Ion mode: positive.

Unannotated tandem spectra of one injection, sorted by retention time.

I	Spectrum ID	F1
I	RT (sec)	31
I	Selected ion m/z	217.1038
Ion m/z    Intensity
217.1026   100
184.0627   8
181.0797   7
175.0315   10
170.0790   8
163.0482   8
158.0679   7
155.0747   11
138.0546   8
101.0297   12

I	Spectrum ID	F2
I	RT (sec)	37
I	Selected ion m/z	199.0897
Ion m/z    Intensity
185.0103   51
183.0984   53
181.0826   100
163.0618   82
153.0894   60
140.0451   79
139.0720   95
135.0770   81
109.0521   49
85.0290    100

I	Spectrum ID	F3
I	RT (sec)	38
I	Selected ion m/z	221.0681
Ion m/z    Intensity
203.0901   62
186.0897   87
185.0834   100
173.0287   25
167.0730   42
127.0740   26
125.0585   34
121.0667   35
111.0440   100
109.0628   33

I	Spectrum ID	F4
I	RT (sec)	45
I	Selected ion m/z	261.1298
Ion m/z    Intensity
261.1283   100
245.1005   8
234.0742   8
227.1282   11
225.1161   9
225.0749   21
183.1024   10
167.1070   8
159.0480   8
151.1121   8

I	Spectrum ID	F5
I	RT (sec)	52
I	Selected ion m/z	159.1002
Ion m/z    Intensity
145.0105   7
141.0899   100
129.0369   7
127.0492   5
123.0818   8
113.0988   5
105.9336   5
99.0730    6
97.0653    61
97.0096    6

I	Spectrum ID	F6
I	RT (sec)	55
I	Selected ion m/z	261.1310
Ion m/z    Intensity
261.1295   100
251.0903   9
207.1039   13
207.0249   9
199.0997   10
180.0735   11
173.9902   8
114.0950   13
86.0979    11
83.0632    9

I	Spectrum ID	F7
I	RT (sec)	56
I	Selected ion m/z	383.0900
Ion m/z    Intensity
383.0923   100
361.0144   7
226.1154   9
225.1118   52
223.0989   13
221.0770   20
210.0731   8
203.0561   8
183.0963   25
173.0080   6

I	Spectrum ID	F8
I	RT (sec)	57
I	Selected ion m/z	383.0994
Ion m/z    Intensity
383.0949   100
310.0696   8
226.1129   10
225.1118   49
223.0903   10
209.0772   10
202.0690   8
189.0406   8
183.0999   22
181.0816   13

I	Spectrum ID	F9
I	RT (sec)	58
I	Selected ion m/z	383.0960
Ion m/z    Intensity
383.0928   100
327.1084   12
225.1094   81
223.0861   10
197.0948   14
191.0636   10
183.0955   33
181.0819   12
145.0488   11
137.0618   11

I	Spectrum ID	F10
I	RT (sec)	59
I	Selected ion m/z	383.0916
Ion m/z    Intensity
383.0945   100
293.0023   8
268.1573   8
250.1315   8
247.0553   7
226.1114   9
225.1077   43
183.0974   10
182.0871   8
181.0833   23

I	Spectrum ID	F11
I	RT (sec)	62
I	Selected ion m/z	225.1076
Ion m/z    Intensity
225.1094   100
209.1449   8
207.1360   13
189.1268   8
189.0758   11
181.0768   9
167.1494   9
162.0562   11
157.0490   7
123.0749   7

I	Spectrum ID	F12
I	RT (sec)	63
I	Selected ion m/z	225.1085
Ion m/z    Intensity
223.1053   38
208.0558   28
207.1102   38
192.0494   28
191.1482   30
166.1246   100
139.0504   30
125.0922   33
121.1020   29
85.0645    32

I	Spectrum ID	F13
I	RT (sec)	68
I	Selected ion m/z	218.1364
Ion m/z    Intensity
201.1133   8
195.0543   8
183.1005   100
182.0960   8
167.1084   11
165.0918   8
154.1292   10
141.0878   21
128.0771   6
99.0791    8

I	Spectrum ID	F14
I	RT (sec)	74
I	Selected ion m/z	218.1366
Ion m/z    Intensity
201.1128   6
184.1062   8
183.1009   100
181.1197   4
181.0867   4
167.1098   4
165.0871   11
155.1056   13
141.0901   5
123.0814   4

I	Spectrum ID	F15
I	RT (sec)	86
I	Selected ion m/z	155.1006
Ion m/z    Intensity
140.0347   68
127.0765   43
125.0579   72
114.9702   40
113.0918   38
112.1093   55
99.0444    97
95.0869    72
85.0611    100
80.0217    38

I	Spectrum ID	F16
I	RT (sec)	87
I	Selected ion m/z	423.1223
Ion m/z    Intensity
292.0878   23
291.0858   69
231.0608   6
225.1062   19
223.0939   100
181.0504   6
165.0566   11
147.0427   6
139.0371   15
123.0442   26

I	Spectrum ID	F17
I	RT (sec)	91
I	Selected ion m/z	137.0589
Ion m/z    Intensity
137.0590   100
122.0360   21
108.9949   9
97.9908    7
97.0268    6
93.0706    6
91.0583    8

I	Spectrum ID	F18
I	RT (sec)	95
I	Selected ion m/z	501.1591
Ion m/z    Intensity
501.1616   100
499.1434   12
343.1101   12
299.1486   9
285.1755   14
283.1542   14
283.1177   14
257.1577   9
183.1020   9
137.0601   29

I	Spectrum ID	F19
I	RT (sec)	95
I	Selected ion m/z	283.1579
Ion m/z    Intensity
281.2100   75
274.0896   94
249.1384   67
243.0470   75
193.0429   69
169.0729   78
166.1091   81
151.0364   78
95.0466    64
89.0593    100

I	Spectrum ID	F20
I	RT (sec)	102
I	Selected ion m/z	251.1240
Ion m/z    Intensity
251.1272   100
224.0621   10
220.0573   10
201.0072   10
197.1185   18
191.0393   10
187.7859   12
181.0513   9
167.0167   10
166.0585   10

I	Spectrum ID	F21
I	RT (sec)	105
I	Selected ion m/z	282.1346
Ion m/z    Intensity
270.0723   27
269.0706   54
263.0886   56
247.1452   39
229.1210   26
219.0697   36
189.9965   26
165.0809   26
133.1013   27
89.0580    100

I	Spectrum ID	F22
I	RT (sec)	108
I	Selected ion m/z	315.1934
Ion m/z    Intensity
315.1945   100
313.1662   28
281.1060   14
279.1727   18
237.1560   16
221.1669   17
209.0818   29
194.0596   27
182.0523   21
131.0706   13

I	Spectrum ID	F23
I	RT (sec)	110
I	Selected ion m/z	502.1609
Ion m/z    Intensity
502.1612   100
317.0883   6
285.1651   6
283.1526   9
273.1166   5
229.0667   5
203.0531   7
193.0436   5
138.0625   16
137.0598   43

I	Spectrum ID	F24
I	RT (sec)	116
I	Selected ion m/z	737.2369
Ion m/z    Intensity
518.1297   10
501.1584   11
499.6514   21
499.1497   20
498.6685   25
498.1516   100
351.1053   11
268.0738   11
186.0801   10
185.0833   22

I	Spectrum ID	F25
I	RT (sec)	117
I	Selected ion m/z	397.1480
Ion m/z    Intensity
397.1484   100
345.1359   15
301.1050   13
296.1344   9
251.1354   10
234.0866   15
223.0658   12
185.0373   11
167.0689   55
134.0553   9

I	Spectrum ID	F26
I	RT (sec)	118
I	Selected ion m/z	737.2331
Ion m/z    Intensity
535.1295   9
517.1293   14
501.1649   11
499.1423   15
498.6567   54
498.1482   100
268.0683   12
260.1519   8
259.0635   11
185.0800   35

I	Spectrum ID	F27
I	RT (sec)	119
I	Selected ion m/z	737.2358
Ion m/z    Intensity
517.1262   12
501.1518   18
499.1477   13
498.6521   63
498.1501   100
351.1018   10
340.0947   10
268.0676   10
260.1520   11
185.0785   32

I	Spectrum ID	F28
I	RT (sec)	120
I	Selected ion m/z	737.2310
Ion m/z    Intensity
517.1252   9
502.1658   7
501.1599   14
500.1477   6
499.1516   19
498.1475   100
351.1009   8
315.0925   7
260.1485   17
185.0806   29

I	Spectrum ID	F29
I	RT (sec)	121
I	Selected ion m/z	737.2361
Ion m/z    Intensity
517.1240   13
501.1602   11
499.1542   18
498.6519   72
498.1500   100
406.1144   7
260.1460   16
197.0807   8
196.1360   7
185.0798   17

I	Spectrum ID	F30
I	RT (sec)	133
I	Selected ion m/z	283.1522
Ion m/z    Intensity
283.1525   100
281.1369   8
268.0755   3
266.1487   4
265.1467   12
247.1416   12
177.1359   3
147.0833   3
124.0796   3
123.0752   3
